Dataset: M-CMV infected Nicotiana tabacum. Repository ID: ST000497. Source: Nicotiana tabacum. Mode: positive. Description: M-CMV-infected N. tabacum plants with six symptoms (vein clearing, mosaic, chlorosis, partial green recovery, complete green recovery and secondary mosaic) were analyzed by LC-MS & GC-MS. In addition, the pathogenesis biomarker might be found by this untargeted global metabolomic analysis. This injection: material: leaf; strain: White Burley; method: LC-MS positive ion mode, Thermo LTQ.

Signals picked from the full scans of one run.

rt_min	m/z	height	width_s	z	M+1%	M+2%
3.76	176.0	3.3e4	3	-	-	-
3.76	270.2	2.6e4	2	-	-	-
3.76	275.2	1.4e4	5	-	-	-
3.76	771.5	1.4e4	3	1	53	-
3.76	472.4	1.4e4	3	-	-	-
3.77	242.1	1.8e4	2	-	-	-
3.77	544.5	1.5e4	2	1	50	-
3.77	821.1	1.4e4	4	-	-	-
3.78	521.5	4.8e4	2	-	-	-
3.78	861.6	2.7e4	2	1	39	-
3.78	838.5	2.5e4	3	-	-	-
3.78	296.2	2.6e4	4	-	-	-
3.78	331.2	1.9e4	4	-	-	-
3.78	366.2	1.2e4	2	-	-	-
3.79	362.2	1.9e4	3	-	-	-
3.79	345.4	1.8e4	4	-	-	-
3.79	363.3	1.2e4	12	-	-	-
3.80	391.3	4.4e4	5	-	-	-
3.80	226.1	2.7e4	4	-	-	-
3.80	451.3	2.3e4	1	-	-	-
3.81	225.1	4.9e4	3	-	-	-
3.81	493.5	3.3e4	3	-	-	-
3.81	494.4	2.0e4	2	1	39	-
3.81	264.2	1.8e4	2	-	-	-
3.81	823.3	1.8e4	2	-	-	-
3.81	309.3	1.7e4	20	-	-	-
3.81	404.4	1.5e4	2	-	-	-
3.81	348.3	1.4e4	11	-	-	-
3.81	321.2	5.8e4	2	1	29	-
3.81	190.0	4.1e4	4	-	-	-
3.81	492.4	3.3e4	2	-	-	-
3.82	856.1	3.7e4	2	-	-	-
3.82	315.3	3.0e4	4	-	-	-
3.82	423.3	2.5e4	2	-	-	-
3.82	262.1	1.9e4	2	-	-	-
3.82	424.3	1.6e4	2	1	27	-
3.83	168.0	5.3e4	4	-	-	-
3.83	86.4	4.2e4	6	-	-	-
3.83	300.0	3.7e4	2	-	-	-
3.83	298.1	2.1e4	3	-	-	-
3.83	417.6	1.4e4	2	-	-	-
3.83	290.2	1.3e4	5	-	-	-
3.83	284.2	1.3e4	4	-	-	-
3.83	400.1	1.1e4	4	-	-	-
3.83	299.0	6.7e4	3	-	-	-
3.83	149.1	4.8e4	3	-	-	-
3.83	312.9	3.3e4	2	-	-	-
3.83	283.3	2.8e4	3	-	-	-
3.83	534.2	2.0e4	4	-	-	-
3.83	246.1	1.8e4	4	-	-	-
3.83	414.4	1.7e4	7	-	-	-
3.83	106.9	1.7e4	25	-	-	-
3.84	185.1	5.6e4	8	-	-	-
3.84	251.2	3.7e4	2	1	21	-
3.84	241.1	2.4e4	4	-	-	-
3.84	273.2	1.6e4	4	-	-	-
3.84	489.4	1.3e4	3	-	-	-
3.85	258.1	4.1e4	3	-	-	-
3.85	268.0	2.0e4	3	-	-	-
3.85	517.2	1.6e4	3	-	-	-
3.85	384.4	1.4e4	2	-	-	-
3.85	100.0	1.4e4	36	-	-	-
3.85	532.3	1.3e4	3	-	-	-
3.86	377.2	5.6e4	2	-	-	-
3.86	379.2	5.2e4	2	-	-	-
3.86	376.2	4.2e4	2	-	-	-
3.86	303.5	2.3e4	4	-	-	-
3.86	345.3	2.3e4	2	-	-	-
3.86	383.3	2.3e4	2	-	-	-
3.86	382.4	2.1e4	3	-	-	-
3.86	360.2	2.0e4	4	-	-	-
3.86	533.3	1.9e4	3	-	-	-
3.86	346.3	1.6e4	2	-	-	-
3.86	260.1	1.4e4	4	-	-	-
3.86	218.1	4.6e4	5	-	-	-
3.86	259.1	3.8e4	2	-	-	-
3.86	319.2	3.6e4	2	-	-	-
3.86	266.1	1.6e4	5	-	-	-
3.86	381.3	1.4e4	3	-	-	-
3.87	188.1	3.9e4	4	-	-	-
3.87	116.0	3.8e4	60	-	-	-
3.87	445.4	3.5e4	2	1	21	-
3.87	393.4	2.6e4	5	-	-	-
3.87	388.2	2.2e4	3	-	-	-
3.87	148.1	1.9e4	33	-	-	-
3.87	855.5	1.8e4	3	1	43	-
3.87	337.4	1.4e4	3	-	-	-
3.88	335.3	1.5e4	7	-	-	-
3.89	186.1	5.3e4	21	-	-	-
3.89	295.3	3.8e4	8	-	-	-
3.89	397.4	2.8e4	2	1	43	25
3.89	451.0	1.8e4	4	-	-	-
3.89	468.2	1.5e4	5	-	-	-
3.89	312.1	1.3e4	12	-	-	-
3.89	821.1	4.0e4	2	1	61	-
3.89	313.2	3.0e4	2	-	-	-
3.89	838.3	2.8e4	2	-	-	-
3.89	823.2	2.7e4	3	-	-	-
3.89	840.5	2.3e4	3	-	-	-
3.89	472.5	2.0e4	3	-	-	-
